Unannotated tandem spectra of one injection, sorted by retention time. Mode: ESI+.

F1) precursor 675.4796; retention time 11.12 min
<mz>370.218 369.213 368.196 353.228 344.196 343.195 339.219 337.201 321.208 319.188</mz>
<abundance>41 100 28 31 27 61 51 66 45 39</abundance>

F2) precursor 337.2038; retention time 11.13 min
<mz>337.203 320.195 319.191 189.003 182.997 170.997 155.002 151.006 140.988 131.002</mz>
<abundance>100 28 72 37 23 32 23 33 25 30</abundance>

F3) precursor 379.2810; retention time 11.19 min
<mz>379.278 333.244 332.218 331.218 319.195 313.205 297.223 296.190 295.192 190.004</mz>
<abundance>100 19 23 80 37 99 17 21 86 15</abundance>

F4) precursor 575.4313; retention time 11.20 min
<mz>355.218 339.219 338.206 337.203 333.236 320.201 319.192 314.204 313.204 257.242</mz>
<abundance>12 8 19 100 8 11 68 9 10 12</abundance>

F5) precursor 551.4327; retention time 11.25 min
<mz>411.383 369.325 333.223 331.214 314.206 313.203 295.193 294.231 293.170 257.247</mz>
<abundance>47 12 14 62 18 100 60 12 10 18</abundance>

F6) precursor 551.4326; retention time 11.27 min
<mz>411.378 380.382 333.210 332.215 331.213 313.203 296.193 295.194 275.252 257.247</mz>
<abundance>22 15 14 22 100 93 21 68 16 34</abundance>

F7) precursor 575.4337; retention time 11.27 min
<mz>573.384 338.209 337.204 331.210 320.193 319.193 317.182 301.212 281.968 182.111</mz>
<abundance>10 14 100 12 15 59 11 11 8 12</abundance>

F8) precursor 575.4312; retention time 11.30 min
<mz>355.209 339.211 338.208 337.205 321.201 320.201 319.194 313.204 295.193 257.259</mz>
<abundance>30 16 51 100 11 20 70 21 13 14</abundance>

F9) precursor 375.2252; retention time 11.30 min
<mz>373.209 332.223 331.213 314.208 313.206 296.198 295.195 225.043 189.007 150.002</mz>
<abundance>16 19 100 15 84 28 82 14 15 14</abundance>

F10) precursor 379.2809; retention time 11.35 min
<mz>379.280 349.238 332.219 331.214 319.195 313.204 311.188 296.195 295.194 211.142</mz>
<abundance>50 14 13 62 19 100 12 13 100 11</abundance>

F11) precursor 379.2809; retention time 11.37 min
<mz>379.277 377.269 343.193 335.199 332.220 331.215 315.220 314.204 313.201 295.194</mz>
<abundance>37 19 16 12 16 73 18 19 77 100</abundance>

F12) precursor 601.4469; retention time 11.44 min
<mz>357.229 343.195 340.222 339.220 338.208 337.203 323.240 321.208 320.193 319.193</mz>
<abundance>27 9 23 100 11 57 6 71 8 42</abundance>

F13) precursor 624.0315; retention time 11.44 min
<mz>622.029 558.017 540.006 477.987 475.992 455.987 343.194</mz>
<abundance>100 5 13 6 3 3 4</abundance>

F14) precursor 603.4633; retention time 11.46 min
<mz>358.233 357.229 340.222 339.219 337.201 325.209 323.215 322.212 321.208 319.194</mz>
<abundance>10 28 22 100 14 10 4 19 74 12</abundance>

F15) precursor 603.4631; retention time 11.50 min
<mz>358.230 357.229 340.222 339.219 337.202 325.209 322.214 321.209 319.194</mz>
<abundance>5 19 16 100 9 4 19 65 7</abundance>

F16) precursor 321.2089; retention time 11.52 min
<mz>321.210 319.193 265.249 237.112 177.169 167.140 149.130 121.101 105.071 95.085</mz>
<abundance>100 26 26 30 20 28 42 22 21 27</abundance>

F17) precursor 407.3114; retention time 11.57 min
<mz>360.321 358.234 357.228 340.223 339.219 337.202 323.220 322.212 321.209 319.189</mz>
<abundance>10 8 20 24 100 13 8 22 56 7</abundance>

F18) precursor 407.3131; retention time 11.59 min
<mz>407.315 357.232 341.215 340.220 339.218 337.205 322.213 321.207 319.194 229.117</mz>
<abundance>8 27 13 25 100 10 27 72 10 6</abundance>

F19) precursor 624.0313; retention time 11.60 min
<mz>622.029 558.016 540.005 477.989</mz>
<abundance>100 4 13 5</abundance>

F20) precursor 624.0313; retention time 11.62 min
<mz>622.029 558.016 540.004 477.988 455.987</mz>
<abundance>100 4 13 5 3</abundance>

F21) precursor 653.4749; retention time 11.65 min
<mz>651.388 389.240 375.228 372.225 371.223 369.212 368.191 355.240 327.224 321.213</mz>
<abundance>9 21 8 16 100 14 11 9 15 8</abundance>

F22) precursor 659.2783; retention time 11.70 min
<mz>659.287 376.242 348.223 347.226 339.211 337.275 336.168 321.220 256.071 136.061</mz>
<abundance>100 11 13 21 17 25 12 11 13 12</abundance>

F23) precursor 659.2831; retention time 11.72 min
<mz>659.285 377.240 365.238 353.239 348.228 347.218 337.267 336.164 333.732 153.985</mz>
<abundance>100 18 14 18 12 32 12 18 13 14</abundance>

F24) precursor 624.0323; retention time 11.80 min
<mz>622.029 558.019 540.006 477.989 475.990 393.971</mz>
<abundance>100 4 14 6 4 3</abundance>

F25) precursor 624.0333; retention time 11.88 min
<mz>624.033 622.028 558.015 540.004 477.989 475.992 455.985 415.970 393.971</mz>
<abundance>4 100 4 14 7 3 3 3 3</abundance>

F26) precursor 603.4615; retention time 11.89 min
<mz>603.457 358.231 357.235 345.206 339.217 337.209 321.209 319.189 184.068 157.100</mz>
<abundance>13 17 17 16 100 22 35 15 20 12</abundance>

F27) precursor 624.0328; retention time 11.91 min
<mz>622.029 558.017 540.003 477.987 475.992 331.953</mz>
<abundance>100 4 13 6 3 3</abundance>

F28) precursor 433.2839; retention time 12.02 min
<mz>433.279 416.260 377.218 375.207 362.194 231.150 216.137 203.115 188.106 187.103</mz>
<abundance>64 25 43 41 16 56 100 18 18 16</abundance>

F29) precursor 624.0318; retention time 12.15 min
<mz>622.028 558.015 540.004 477.989 455.988</mz>
<abundance>100 4 12 5 3</abundance>

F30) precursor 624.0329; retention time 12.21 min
<mz>624.029 622.028 558.015 540.004 477.988 475.991</mz>
<abundance>3 100 4 13 5 3</abundance>

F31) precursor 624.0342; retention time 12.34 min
<mz>622.029 558.017 540.004 477.988 475.994 413.978</mz>
<abundance>100 6 13 6 4 3</abundance>

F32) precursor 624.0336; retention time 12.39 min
<mz>622.029 558.015 540.005 477.988 475.993</mz>
<abundance>100 5 12 6 3</abundance>

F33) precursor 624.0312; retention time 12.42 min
<mz>622.029 558.016 540.005 477.988 413.977 393.970</mz>
<abundance>100 5 15 5 3 4</abundance>

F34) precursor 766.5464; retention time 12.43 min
<mz>515.228 446.719 386.155 241.187 204.094 185.078 184.073 168.069 151.087 135.113</mz>
<abundance>10 10 12 10 10 18 100 10 10 11</abundance>

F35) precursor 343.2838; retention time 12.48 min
<mz>282.065 265.273 264.267 256.254 236.898 186.073 185.071 184.074 162.915 124.999</mz>
<abundance>6 26 100 13 6 6 11 92 6 40</abundance>

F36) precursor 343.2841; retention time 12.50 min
<mz>266.276 265.271 264.265 256.264 186.077 185.077 184.074 124.999 107.085 98.986</mz>
<abundance>7 16 58 5 4 9 100 14 7 6</abundance>

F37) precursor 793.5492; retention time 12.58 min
<mz>726.552 725.557 667.482 666.482 613.478 543.491 542.486 529.265 184.071 146.980</mz>
<abundance>29 41 14 38 12 15 20 13 100 13</abundance>

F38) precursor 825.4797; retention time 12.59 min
<mz>825.481 666.480 520.489 307.980 306.979 305.980 206.054 184.074 146.984 104.107</mz>
<abundance>53 18 15 17 19 100 15 87 20 20</abundance>

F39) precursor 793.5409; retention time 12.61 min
<mz>727.567 726.548 725.552 722.552 667.474 666.480 647.965 542.492 449.677 184.073</mz>
<abundance>12 24 55 13 22 27 12 39 14 100</abundance>

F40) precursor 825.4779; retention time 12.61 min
<mz>825.488 726.540 725.556 648.472 307.980 306.982 305.980 303.990 289.983 184.073</mz>
<abundance>33 9 13 18 11 27 100 17 11 49</abundance>

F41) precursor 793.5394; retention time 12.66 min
<mz>726.548 725.547 666.473 614.474 613.476 543.480 542.495 465.223 264.281 184.072</mz>
<abundance>12 25 22 9 20 10 14 11 9 100</abundance>

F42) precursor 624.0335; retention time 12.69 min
<mz>624.042 622.029 558.019 540.008 477.987 393.967</mz>
<abundance>4 100 4 13 5 3</abundance>

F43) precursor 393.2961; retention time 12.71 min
<mz>393.293 372.272 281.177 264.273 240.030 222.020 162.945 150.020 109.101 95.087</mz>
<abundance>100 10 17 18 11 13 8 8 8 9</abundance>

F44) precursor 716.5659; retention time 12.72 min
<mz>698.557 537.507 536.503 518.492 506.488 282.279 265.270 264.267 252.267 184.072</mz>
<abundance>10 10 15 33 12 17 21 100 18 41</abundance>

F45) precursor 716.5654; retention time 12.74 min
<mz>537.499 536.500 519.497 518.491 506.493 282.280 265.269 264.268 252.267 184.073</mz>
<abundance>11 14 18 36 11 16 35 100 26 60</abundance>

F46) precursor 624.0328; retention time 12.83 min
<mz>622.029 558.014 540.005 477.987 475.988</mz>
<abundance>100 4 12 5 3</abundance>

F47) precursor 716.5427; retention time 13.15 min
<mz>577.511 576.505 575.500 337.273 313.270 306.274 282.277 239.235 185.077 184.072</mz>
<abundance>7 25 74 3 4 3 5 4 5 100</abundance>

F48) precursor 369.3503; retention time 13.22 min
<mz>369.346 259.241 161.132 149.132 147.116 145.099 119.085 109.100 107.087 105.068</mz>
<abundance>54 36 76 29 100 29 30 47 28 28</abundance>

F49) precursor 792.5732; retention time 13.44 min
<mz>790.568 730.482 653.537 652.534 651.533 185.076 184.073</mz>
<abundance>4 3 6 12 36 7 100</abundance>

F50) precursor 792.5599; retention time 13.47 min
<mz>789.554 653.537 652.533 651.531 341.302 185.076 184.073 146.981 131.086 125.000</mz>
<abundance>3 5 18 39 3 6 100 8 4 3</abundance>

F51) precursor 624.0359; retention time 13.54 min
<mz>622.028 558.017 540.005 477.990 475.993 393.969</mz>
<abundance>100 6 13 5 4 3</abundance>

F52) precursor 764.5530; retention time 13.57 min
<mz>764.553 706.483 705.480 627.531 581.483 341.305 279.268 185.075 184.074 146.981</mz>
<abundance>11 7 15 17 3 6 3 8 100 11</abundance>

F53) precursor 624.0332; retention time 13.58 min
<mz>624.030 622.029 558.017 540.006 477.989 475.995 393.969</mz>
<abundance>3 100 5 14 6 3 4</abundance>

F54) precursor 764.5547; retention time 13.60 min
<mz>764.555 706.488 705.480 627.532 581.485 341.304 279.267 185.076 184.073 146.981</mz>
<abundance>19 9 23 22 5 10 8 6 100 19</abundance>

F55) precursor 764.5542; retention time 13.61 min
<mz>764.552 706.484 705.481 627.532 559.504 341.302 279.269 185.076 184.073 146.982</mz>
<abundance>19 9 18 18 7 6 6 5 100 20</abundance>

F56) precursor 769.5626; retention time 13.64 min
<mz>629.538 628.534 627.530 342.306 341.304 185.077 184.073 164.008 146.981</mz>
<abundance>3 12 25 4 10 7 100 3 4</abundance>

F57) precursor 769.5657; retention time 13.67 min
<mz>767.568 766.565 707.492 629.543 628.534 627.531 341.303 185.075 184.073 125.000</mz>
<abundance>7 10 5 5 17 29 13 7 100 4</abundance>

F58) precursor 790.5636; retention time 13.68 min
<mz>790.566 788.542 732.491 731.494 729.487 652.528 651.533 185.076 184.072 146.982</mz>
<abundance>15 7 9 13 11 7 13 7 100 8</abundance>

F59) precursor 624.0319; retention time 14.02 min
<mz>622.028 558.015 540.006 477.988 475.992</mz>
<abundance>100 5 11 5 5</abundance>

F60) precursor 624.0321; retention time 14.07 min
<mz>622.028 558.015 540.004 477.987 413.978 393.971</mz>
<abundance>100 4 11 6 4 4</abundance>

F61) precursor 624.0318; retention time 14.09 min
<mz>622.029 558.015 540.006 477.990 455.984</mz>
<abundance>100 5 12 5 4</abundance>

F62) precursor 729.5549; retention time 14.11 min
<mz>727.979 663.499 587.535 587.468 365.295 364.293 339.288 337.272 184.072 98.985</mz>
<abundance>17 17 20 16 23 20 25 100 56 19</abundance>

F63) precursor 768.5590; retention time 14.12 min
<mz>766.578 725.528 707.491 706.484 629.538 628.534 627.533 185.072 184.073 146.980</mz>
<abundance>8 10 9 9 8 18 26 10 100 15</abundance>

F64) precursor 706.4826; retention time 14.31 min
<mz>706.479 703.934 667.878 639.493 340.295 301.218 224.156 186.129 184.073 177.167</mz>
<abundance>100 18 19 18 18 18 18 19 36 17</abundance>

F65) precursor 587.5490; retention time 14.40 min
<mz>587.542 584.534 558.000 543.375 525.962 495.994 296.357 272.932 248.004 103.040</mz>
<abundance>100 12 14 10 10 9 11 9 10 9</abundance>

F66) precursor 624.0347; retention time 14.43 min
<mz>622.028 558.017 540.005 477.990 475.995 455.988</mz>
<abundance>100 5 15 6 3 3</abundance>

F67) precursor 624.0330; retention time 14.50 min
<mz>624.030 622.029 558.017 540.005 477.986 475.992</mz>
<abundance>3 100 4 13 5 3</abundance>

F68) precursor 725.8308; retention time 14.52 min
<mz>725.823 723.475 714.486 706.522 543.348 467.308 337.264 255.159 158.137 137.962</mz>
<abundance>100 29 17 18 16 17 21 18 17 17</abundance>

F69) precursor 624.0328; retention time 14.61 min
<mz>624.031 622.030 558.017 540.007 477.987 475.991 455.986 415.973 393.971</mz>
<abundance>3 100 4 13 4 5 4 4 4</abundance>

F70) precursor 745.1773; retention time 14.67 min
<mz>745.179 742.502 741.913 702.984 604.566 603.524 244.164 233.039 184.072 157.115</mz>
<abundance>84 16 16 16 15 20 16 15 100 16</abundance>

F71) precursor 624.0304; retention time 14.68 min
<mz>622.029 558.013 541.010 540.006 477.986 475.993 413.977 393.971</mz>
<abundance>100 6 3 12 6 6 4 4</abundance>

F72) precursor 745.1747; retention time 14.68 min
<mz>745.169 743.285 743.008 742.760 554.356 495.822 185.075 184.077 157.097 132.102</mz>
<abundance>100 25 46 28 18 15 31 72 15 16</abundance>

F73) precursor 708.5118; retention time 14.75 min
<mz>665.455 664.452 663.448 608.389 607.386 552.330 551.324 496.268 495.263 439.197</mz>
<abundance>18 60 71 54 96 39 85 45 100 24</abundance>

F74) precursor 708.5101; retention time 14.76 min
<mz>665.453 664.454 663.447 608.393 607.392 552.328 551.326 496.269 495.264 439.201</mz>
<abundance>13 30 51 27 73 26 73 25 100 16</abundance>

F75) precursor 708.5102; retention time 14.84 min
<mz>706.466 664.455 663.450 608.396 607.387 552.327 551.323 496.267 495.265 439.199</mz>
<abundance>30 23 81 36 66 37 100 30 81 24</abundance>

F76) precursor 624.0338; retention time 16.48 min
<mz>624.031 622.028 558.017 540.005 477.988 475.993 393.969</mz>
<abundance>3 100 5 13 6 4 3</abundance>

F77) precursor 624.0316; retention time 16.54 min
<mz>622.029 558.014 540.005 477.987 455.987 413.975</mz>
<abundance>100 4 12 5 3 3</abundance>

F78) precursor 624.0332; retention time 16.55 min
<mz>622.029 558.016 540.006 477.986 475.993 393.969</mz>
<abundance>100 5 15 7 3 3</abundance>

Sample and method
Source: Mus musculus
Instrument: maXis
Preparation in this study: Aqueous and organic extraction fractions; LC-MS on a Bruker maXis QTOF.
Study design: Control mouse dataset with aqueous (A) and organic (B) extraction fractions of numbered samples, plus chow, stool, control and QC samples. Runs are triplicate injections of each sample.
Sample: extract: aqueous
Dataset: Mouse dataset
